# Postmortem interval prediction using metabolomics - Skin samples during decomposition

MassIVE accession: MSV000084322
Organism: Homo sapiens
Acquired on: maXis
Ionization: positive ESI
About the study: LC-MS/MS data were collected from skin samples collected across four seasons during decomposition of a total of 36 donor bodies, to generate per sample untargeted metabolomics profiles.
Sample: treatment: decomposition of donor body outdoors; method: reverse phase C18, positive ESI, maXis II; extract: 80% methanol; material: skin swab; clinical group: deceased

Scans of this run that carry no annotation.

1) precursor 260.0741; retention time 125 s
100.036:11 146.048:22 173.029:3 183.105:5 203.012:5 214.136:4 242.041:6 243.061:5 260.075:100

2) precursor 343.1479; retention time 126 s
105.033:13 133.100:14 163.072:100 164.081:25 183.035:21 183.058:17 226.145:9 285.109:12 323.084:12 341.028:12

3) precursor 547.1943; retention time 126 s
163.079:8 204.110:5 204.160:52 205.148:13 233.017:11 233.052:7 233.072:8 234.150:5 236.062:5 250.947:7 272.306:7 337.037:13 337.104:100 337.319:6 338.079:9 340.113:7 364.051:9 365.129:9

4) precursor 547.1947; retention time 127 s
144.128:13 151.038:8 186.127:8 202.136:11 204.026:9 204.159:66 233.076:25 236.129:9 245.118:9 285.055:7 336.999:11 337.032:7 337.101:100 338.106:32 339.092:8 399.234:14 473.170:9 513.125:8

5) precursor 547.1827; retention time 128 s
185.067:7 204.153:17 205.046:7 205.126:12 205.159:7 233.067:30 249.084:8 296.228:6 319.051:6 337.032:11 337.105:100 338.037:6 338.109:43 339.086:7 346.131:8 349.131:6 365.139:7 545.238:6

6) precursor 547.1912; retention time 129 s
186.151:5 204.157:16 215.110:7 231.044:5 233.077:9 234.083:5 246.046:7 255.075:5 282.997:5 283.113:6 284.788:5 295.092:6 337.103:100 338.100:22 365.120:8 368.025:5 382.072:5 472.276:5

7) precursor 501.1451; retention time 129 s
190.142:56 203.047:56 241.091:78 249.043:68 261.101:36 262.151:61 264.999:41 269.075:38 282.135:51 337.106:46 351.149:31 369.102:100 395.115:41 456.201:41 481.205:21 498.258:48 499.134:38

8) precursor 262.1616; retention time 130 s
105.033:2 105.070:2 126.920:2 163.104:3 180.142:2 182.153:8 184.103:4 184.133:19 185.138:4 196.130:5 203.113:2 208.118:2 209.117:2 226.137:8 244.154:6 245.172:2 247.100:2 262.161:100

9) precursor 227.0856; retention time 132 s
105.026:64 109.055:59 109.091:66 121.070:69 149.030:42 151.089:65 167.058:100 183.148:42

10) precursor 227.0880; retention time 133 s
91.047:18 103.074:22 124.991:5 149.058:27 183.059:15 211.072:20 211.118:15 227.086:100

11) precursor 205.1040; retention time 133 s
84.079:80 123.074:39 126.125:73 127.133:70 151.057:95 151.078:74 152.072:63 155.113:55 168.116:41 168.138:49 169.057:48 169.094:63 170.067:52 186.187:32 187.099:100 187.141:46 187.201:29 189.105:41

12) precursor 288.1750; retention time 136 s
109.063:10 155.068:7 164.100:9 178.134:7 188.143:9 206.135:9 212.134:9 224.148:26 224.168:23 226.062:9 226.173:9 242.148:19 242.174:78 243.180:14 251.088:7 270.186:8 271.153:6 288.177:100

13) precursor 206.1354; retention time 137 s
100.037:3 101.021:3 101.047:6 116.042:6 118.031:4 118.050:16 123.069:6 128.105:8 146.093:3 146.124:4 171.111:5 172.131:11 177.087:6 206.138:100

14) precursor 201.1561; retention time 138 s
139.114:8 142.121:12 156.133:14 165.124:7 183.138:8 183.153:6 184.159:4 201.156:100

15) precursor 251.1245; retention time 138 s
100.072:100

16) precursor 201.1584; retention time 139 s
87.044:7 95.085:6 149.024:8 157.136:6 165.106:7 165.116:9 166.138:18 174.030:12 183.102:13 183.139:17 184.144:5 184.168:6 201.159:100

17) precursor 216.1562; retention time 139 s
102.039:9 102.055:68 129.111:11 132.068:18 152.137:4 170.100:10 170.154:87 171.159:18 174.122:5 180.144:11 198.133:11 216.157:100

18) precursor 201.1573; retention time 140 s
88.036:6 139.069:3 165.143:9 182.042:6 183.127:6 183.149:4 184.130:3 184.158:5 201.158:100

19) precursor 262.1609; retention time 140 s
113.096:20 114.056:15 146.012:11 182.150:16 184.123:11 185.103:21 185.128:13 191.102:13 199.090:14 202.103:14 216.152:15 227.114:15 243.092:15 243.119:14 244.088:12 244.155:47 245.146:17 262.164:100

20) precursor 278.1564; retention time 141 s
83.035:6 98.033:6 118.051:8 159.072:5 177.083:5 196.124:5 198.092:5 198.148:7 199.158:7 200.122:5 207.103:5 216.168:8 220.147:5 234.152:7 258.165:8 276.172:9 276.186:11 278.160:100

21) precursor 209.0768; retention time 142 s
105.000:10 123.075:5 149.057:10 185.011:6 190.124:10 209.073:100

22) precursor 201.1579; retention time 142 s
88.043:76 138.063:100 160.151:86 184.140:68 184.169:88

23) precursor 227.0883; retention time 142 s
109.076:14 164.062:11 166.043:11 182.049:7 186.154:11 193.085:9 210.107:10 211.064:13 227.086:100

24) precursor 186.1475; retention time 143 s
88.082:18 102.049:11 109.069:14 123.063:12 141.084:15 142.087:12 144.091:13 144.112:21 144.137:100 145.140:32 146.132:5 151.073:14 155.103:12 159.080:20 159.103:21

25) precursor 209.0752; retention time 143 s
95.088:100 105.033:72 175.062:35 191.087:22 193.131:75

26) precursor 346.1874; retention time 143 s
114.049:20 159.099:15 160.060:100 161.065:20 163.087:22 164.080:13 172.137:24 185.082:24 201.135:15 242.176:15 281.232:17 284.163:18 288.184:15 300.188:46 301.138:12 305.106:12 326.165:22 344.227:25

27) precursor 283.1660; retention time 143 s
85.098:61 109.106:57 113.138:76 125.089:42 129.068:55 195.167:55 197.140:69 215.046:59 237.146:80 247.238:43 261.060:92 265.101:50 265.143:100 265.211:68 266.260:49 277.049:72 279.052:53 281.132:46

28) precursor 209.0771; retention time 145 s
91.032:3 91.053:4 105.035:8 148.042:4 148.072:3 149.057:12 162.134:3 163.059:5 163.127:5 190.084:12 191.115:3 193.071:2 193.129:6 194.125:2 209.074:100

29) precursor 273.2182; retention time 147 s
112.060:17 112.075:11 114.052:18 143.057:12 160.057:100 161.047:12 163.045:12 174.073:11 191.106:11 211.131:12 228.156:13 228.190:11 237.163:17 238.140:16 256.108:12 256.129:12 256.146:9 273.218:42

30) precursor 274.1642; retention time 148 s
113.951:11 114.036:12 160.054:9 161.059:19 181.113:11 189.104:9 198.137:7 198.153:7 214.137:13 216.145:10 222.091:9 228.151:12 239.229:9 256.196:7 258.165:10 272.146:9 272.179:9 274.162:100

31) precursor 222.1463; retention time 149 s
135.081:6 166.121:5 176.151:10 177.092:7 186.045:6 186.095:9 186.129:9 204.123:23 204.144:24 205.077:8 205.146:15 222.144:100

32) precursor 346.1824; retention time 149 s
117.066:9 128.072:13 136.069:10 142.076:11 148.053:15 159.052:9 160.063:18 172.059:9 187.113:9 196.083:12 197.140:10 268.146:11 301.167:13 327.207:9 328.192:17 344.171:10 344.235:18 346.181:100

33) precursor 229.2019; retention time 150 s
95.081:20 114.092:15 116.098:17 116.111:14 119.076:16 123.053:23 127.070:16 131.091:24 149.057:28 150.046:26 166.093:14 166.156:42 169.138:18 170.114:46 171.157:14 175.075:15 177.097:17 184.166:100

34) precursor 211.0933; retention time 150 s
104.991:28 105.033:63 143.996:12 149.058:100 151.113:27 156.067:26 165.136:31 167.054:18 175.075:4 192.070:22 193.064:18 194.146:20 195.103:27 205.040:10

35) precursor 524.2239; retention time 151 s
163.078:4 194.039:3 210.101:16 222.053:3 251.127:4 255.083:4 263.139:3 280.115:5 303.069:3 325.297:3 337.035:11 337.102:100 338.104:19 339.103:3 349.160:3 365.074:4 365.126:7 418.239:3

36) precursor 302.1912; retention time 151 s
112.035:9 114.070:7 115.083:9 123.044:8 137.101:10 165.104:11 169.122:8 184.127:9 205.117:8 222.103:8 224.182:7 245.196:7 266.182:7 267.152:7 284.172:11 286.167:8 300.120:8 302.191:100

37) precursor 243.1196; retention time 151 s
95.084:31 99.041:23 129.084:23 133.101:39 135.084:28 161.092:35 182.119:38 189.089:20 193.052:22 196.170:20 199.142:100 207.059:27 210.212:8 225.010:31 225.114:30 225.152:36 227.117:23

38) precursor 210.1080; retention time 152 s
105.035:6 111.117:6 115.994:4 148.078:6 149.054:31 150.062:11 155.074:9 164.107:5 173.127:4 183.082:5 191.152:5 193.080:5 210.107:100

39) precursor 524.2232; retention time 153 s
105.067:21 130.056:25 133.054:16 163.053:16 171.062:19 183.056:13 195.989:17 210.114:13 231.130:16 240.086:15 273.140:13 274.087:14 337.095:100 338.110:42 339.113:21 353.284:13 365.132:19 436.147:13

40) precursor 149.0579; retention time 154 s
91.052:12 105.008:11 105.034:11 149.055:100

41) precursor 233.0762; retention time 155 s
85.034:1 107.143:7 134.039:7 169.110:3 214.173:5 215.115:7 233.075:100

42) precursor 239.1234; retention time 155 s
95.082:23 124.052:20 135.039:34 163.039:45 163.074:57 175.028:21 180.061:25 195.102:19 203.070:19 209.020:21 220.006:18 220.129:79 222.130:24 236.084:21 239.126:100

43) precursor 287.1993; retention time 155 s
97.057:33 101.024:32 111.083:25 118.089:37 128.071:27 151.017:25 172.058:52 174.077:72 192.125:24 242.187:28 259.159:29 267.063:25 267.172:30 268.181:66 269.195:24 271.132:26 285.173:59 287.196:100

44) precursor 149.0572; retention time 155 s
105.028:19 149.058:100

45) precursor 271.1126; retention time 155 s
105.028:4 152.048:2 154.053:2 159.074:2 165.020:3 166.146:5 172.101:3 179.103:2 198.108:2 201.131:3 212.172:3 229.207:2 246.969:3 249.033:2 252.139:4 252.177:3 269.191:4 271.111:100

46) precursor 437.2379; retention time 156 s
174.118:26 180.009:19 180.098:17 216.142:19 223.065:15 229.062:28 229.085:100 233.037:20 233.078:50 234.067:18 250.143:22 261.093:24 265.102:22 308.196:16 367.125:26 397.021:16 399.066:24 435.182:20

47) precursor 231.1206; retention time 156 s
91.055:12 95.089:9 101.092:10 129.094:9 131.088:11 166.148:9 169.042:8 171.104:10 174.102:10 175.098:35 178.091:9 184.170:100 185.171:20 197.106:9 213.106:40 214.101:11 214.137:12 231.118:57

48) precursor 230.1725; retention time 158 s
164.135:3 166.155:4 184.093:2 184.167:100 185.171:15 214.172:4 230.172:72

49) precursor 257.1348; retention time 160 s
117.090:10 126.127:12 163.063:11 163.082:7 164.133:12 174.115:7 183.034:11 194.128:9 197.040:7 198.191:8 199.130:12 200.167:10 220.099:8 238.144:12 238.180:10 239.144:8 255.182:7 257.134:100

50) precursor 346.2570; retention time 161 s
178.117:10 182.149:10 183.104:12 184.096:19 224.166:11 252.195:15 268.218:15 270.145:11 270.197:40 271.207:29 310.221:16 326.181:11 328.191:17 328.245:100 329.248:43 344.204:12 344.249:9 346.252:92

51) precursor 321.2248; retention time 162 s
83.076:4 95.087:2 97.044:2 97.100:14 98.103:3 101.081:3 107.083:11 125.094:30 143.105:100 144.083:5 144.110:13 161.114:57 162.126:3 284.160:3 301.128:2 301.154:3 304.121:3 319.148:2

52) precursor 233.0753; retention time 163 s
130.084:7 133.093:5 141.084:4 151.113:11 154.147:9 169.105:5 172.167:5 172.889:4 173.133:2 186.122:5 196.100:7 196.129:8 214.115:9 214.172:6 215.126:17 217.104:10 217.134:6 233.073:100

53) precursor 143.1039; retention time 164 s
81.064:22 96.089:52 96.121:21 97.100:40 125.036:24 125.066:31 125.092:100 126.096:39

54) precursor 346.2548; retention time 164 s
158.082:8 158.118:10 163.073:10 164.078:11 186.120:12 198.154:10 225.143:9 252.192:37 268.220:14 270.199:30 310.234:13 328.249:88 329.194:8 329.247:16 330.201:8 344.204:9 344.235:17 346.253:100

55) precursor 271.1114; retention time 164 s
142.095:23 145.091:23 156.129:26 168.138:32 170.107:23 170.998:14 176.149:14 181.079:32 197.049:13 211.195:17 212.205:14 230.194:27 247.029:16 253.104:21 254.071:20 254.138:29 269.165:26 271.112:100

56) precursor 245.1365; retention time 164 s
109.066:30 148.060:28 148.971:20 153.087:28 167.106:30 173.094:27 183.011:22 185.077:28 191.100:28 209.075:25 209.103:41 221.071:23 226.120:30 227.081:21 227.112:30 233.037:27 234.065:28 245.134:100

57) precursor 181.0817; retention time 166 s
91.051:3 98.969:2 108.095:5 117.077:5 121.097:4 123.066:2 135.090:5 139.074:3 149.003:3 162.086:6 163.105:4 165.078:4 181.081:100

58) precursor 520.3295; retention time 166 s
76.035:31 89.063:33 149.056:36 235.084:27 240.154:29 256.178:26 266.130:29 282.184:27 285.127:31 329.159:26 337.101:59 361.112:26 365.146:28 503.199:27 503.273:100 503.306:65 504.309:27 518.210:29

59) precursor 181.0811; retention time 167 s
96.044:8 131.069:5 131.968:4 137.055:7 145.058:3 145.099:4 165.081:4 181.080:100

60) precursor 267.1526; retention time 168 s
121.067:13 133.044:11 141.094:13 164.066:14 206.159:12 221.073:13 232.136:11 232.997:11 233.060:11 240.077:13 249.096:26 249.138:15 250.114:17 250.140:15 259.073:20 261.107:12 265.125:19 267.152:100

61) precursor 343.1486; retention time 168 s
105.034:16 117.071:9 159.104:6 163.074:100 164.080:8 165.093:7 171.114:6 173.098:7 181.046:14 213.108:6 265.101:7 270.209:8 299.189:8 323.099:6 324.140:11 326.210:12 328.246:6 341.223:9

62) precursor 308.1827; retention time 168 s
111.077:21 141.078:22 191.157:24 207.996:26 228.123:22 234.111:24 245.230:21 247.103:20 248.101:23 251.084:26 252.127:21 262.170:21 265.119:26 273.137:20 290.129:37 290.167:44 306.195:32 308.187:100

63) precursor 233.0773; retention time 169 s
89.051:5 111.080:5 116.030:6 128.097:8 143.103:15 167.086:6 176.148:6 187.111:5 200.975:4 214.151:6 215.126:8 220.187:7 233.074:100

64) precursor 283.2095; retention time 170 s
97.069:3 102.066:3 109.029:4 111.083:3 111.118:3 112.064:9 112.084:30 113.085:5 123.037:5 167.066:4 172.094:4 177.078:3 225.105:3 237.100:4 264.099:6 272.124:4 281.118:4 283.207:100

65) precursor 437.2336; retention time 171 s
109.102:15 155.058:8 155.104:28 156.103:9 167.070:12 173.116:64 200.131:10 201.110:100 218.139:22 219.068:8 219.121:81 220.104:8 220.129:15 225.116:10 241.120:10 263.060:9 290.180:10 410.211:9

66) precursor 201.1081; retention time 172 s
87.014:94 98.015:55 107.077:98 109.102:88 122.104:82 141.090:80 145.092:86 174.079:59 182.056:47 183.101:79 183.133:52 183.147:62 184.095:94 184.129:100

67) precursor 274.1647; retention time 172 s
86.062:100 99.044:59 125.097:59 127.101:52 162.081:53 173.137:81 187.120:53 189.117:61 197.134:62 218.140:57 221.115:76 222.094:53 235.082:64 239.123:96 240.061:73 256.096:65 257.155:58 272.197:53

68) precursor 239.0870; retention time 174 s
105.034:15 109.061:3 121.038:4 151.053:5 163.073:24 164.080:7 165.128:5 177.082:6 181.043:6 190.048:5 193.055:6 193.133:5 194.119:8 211.099:6 214.132:5 220.115:4 221.147:4 239.090:100

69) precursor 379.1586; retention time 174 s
137.030:21 137.047:23 145.048:19 153.001:18 153.041:48 212.056:18 235.135:18 247.085:23 269.094:17 270.148:20 305.190:18 334.152:22 359.261:23 360.163:27 361.142:66 362.132:22 362.173:16 379.155:100

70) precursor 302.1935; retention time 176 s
96.074:4 109.100:4 110.056:3 114.056:5 132.027:66 142.082:11 158.112:6 188.040:5 188.090:100 189.084:7 198.182:6 202.111:4 256.143:8 256.189:20 257.197:14 266.169:4 267.198:4 302.191:91

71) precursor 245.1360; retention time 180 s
115.837:3 125.095:14 143.111:3 162.103:3 171.106:7 173.100:3 180.175:4 186.140:4 186.185:10 189.109:19 198.181:100 199.183:11 227.128:31 228.115:8 228.174:5 228.200:4 229.147:4 245.135:99

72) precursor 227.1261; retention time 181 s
99.045:47 102.060:72 105.034:38 119.087:57 123.109:47 141.052:38 149.054:69 151.087:42 151.105:57 153.089:34 165.051:61 179.058:22 179.104:25 183.104:53 191.105:59 193.078:45 209.135:100 210.154:77

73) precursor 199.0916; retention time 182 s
92.043:62 100.039:40 106.048:53 107.051:43 110.104:87 111.060:37 123.042:44 130.126:66 133.096:59 161.095:77 162.106:44 170.063:50 170.112:100 171.120:69 180.110:89 180.173:56 181.147:56 199.092:84

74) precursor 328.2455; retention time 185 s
128.144:5 226.103:5 250.846:4 252.184:15 268.192:4 268.209:4 270.151:3 270.202:12 271.220:7 274.196:4 275.197:4 292.237:6 294.171:6 295.197:5 310.227:7 326.176:17 326.246:6 328.242:100
